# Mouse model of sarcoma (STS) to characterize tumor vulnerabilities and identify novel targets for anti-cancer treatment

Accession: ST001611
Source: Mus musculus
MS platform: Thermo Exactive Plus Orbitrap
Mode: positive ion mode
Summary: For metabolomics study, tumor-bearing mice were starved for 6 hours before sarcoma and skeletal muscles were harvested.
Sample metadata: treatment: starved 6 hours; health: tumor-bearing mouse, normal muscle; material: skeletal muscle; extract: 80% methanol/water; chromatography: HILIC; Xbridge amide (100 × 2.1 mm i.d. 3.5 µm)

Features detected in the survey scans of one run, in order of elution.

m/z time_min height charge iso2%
117.102 10.44 2.8e4 - -
228.171 10.47 5.0e4 - -
170.123 10.47 2.7e4 - -
246.192 10.47 2.7e4 - -
152.071 10.47 2.2e4 - -
415.135 10.49 8.9e4 1 -
340.224 10.49 3.0e4 - -
218.150 10.52 1.4e5 1 -
168.152 10.54 6.1e4 - -
144.102 10.56 3.4e5 1 -
255.145 10.56 2.7e5 1 -
232.166 10.56 5.7e4 - -
260.197 10.56 4.9e4 - -
248.161 10.56 3.3e4 - -
151.126 10.56 2.9e4 - -
204.135 10.56 2.6e4 - -
186.124 10.56 2.1e4 - -
399.145 10.59 3.7e5 1 4
115.087 10.59 1.3e5 - -
260.172 10.59 1.3e5 1 -
205.155 10.59 6.6e4 - -
70.065 10.59 4.6e4 - -
213.639 10.59 2.7e4 - -
213.121 10.59 2.4e4 - -
242.162 10.59 2.0e4 - -
155.079 10.59 2.0e4 - -
171.053 10.59 2.0e4 - -
159.611 10.59 1.9e4 - -
169.095 10.61 4.3e5 - -
148.116 10.61 3.8e5 1 -
129.102 10.61 1.7e5 1 -
185.069 10.61 1.3e5 - -
246.157 10.61 1.3e5 - -
174.124 10.61 5.6e4 - -
226.087 10.61 3.6e4 - -
203.071 10.61 3.2e4 - -
170.033 10.61 2.9e4 - -
231.070 10.61 2.8e4 - -
250.094 10.61 2.4e4 - -
132.072 10.61 2.0e4 - -
160.108 10.61 1.8e4 - -
146.060 10.64 3.9e5 - -
185.129 10.64 2.7e5 2 -
369.250 10.64 2.3e5 1 -
191.077 10.64 1.7e5 1 -
193.132 10.64 1.1e5 2 -
207.051 10.64 5.7e4 - -
204.123 10.64 4.5e4 - -
210.109 10.64 4.2e4 - -
112.076 10.64 2.7e4 - -
209.075 10.64 2.4e4 - -
359.164 10.64 2.0e4 - -
158.997 10.64 1.9e4 - -
170.093 10.66 3.8e5 1 -
300.690 10.66 2.2e5 2 -
175.109 10.66 1.1e5 - -
252.163 10.66 1.0e5 2 -
188.176 10.66 7.7e4 1 -
90.055 10.66 7.6e4 - -
229.104 10.66 6.1e4 - -
190.157 10.66 5.5e4 - -
174.088 10.66 5.4e4 - -
175.107 10.66 5.3e4 - -
245.081 10.66 4.5e4 - -
244.141 10.66 3.4e4 - -
130.050 10.66 3.2e4 - -
144.138 10.66 3.2e4 - -
225.053 10.66 2.4e4 - -
189.135 10.68 4.1e5 1 -
118.082 10.68 2.8e4 - -
130.098 10.71 2.7e5 1 -
347.229 10.71 1.7e5 1 42
325.161 10.71 1.4e5 1 -
184.074 10.71 1.0e5 - -
213.075 10.71 9.0e4 - -
70.065 10.71 5.9e4 - -
133.074 10.71 3.8e4 - -
158.621 10.71 3.4e4 - -
257.110 10.71 1.9e4 - -
97.076 10.71 1.9e4 - -
185.060 10.71 1.9e4 - -
176.117 10.73 3.8e5 1 -
158.093 10.73 2.9e5 1 -
197.101 10.73 2.2e5 1 -
219.083 10.73 6.6e4 - -
235.057 10.73 3.2e4 - -
114.103 10.73 2.9e4 - -
199.132 10.73 2.8e4 - -
198.089 10.73 2.2e4 - -
129.074 10.73 2.2e4 - -
202.192 10.73 1.8e4 - -
238.115 10.73 1.8e4 - -
155.975 10.76 4.8e4 - -
157.109 10.76 4.1e4 - -
292.198 10.76 3.8e4 - -
233.655 10.76 2.9e4 - -
179.090 10.76 2.7e4 - -
118.082 10.76 2.7e4 - -
247.094 10.76 2.6e4 - -
151.626 10.76 2.5e4 - -
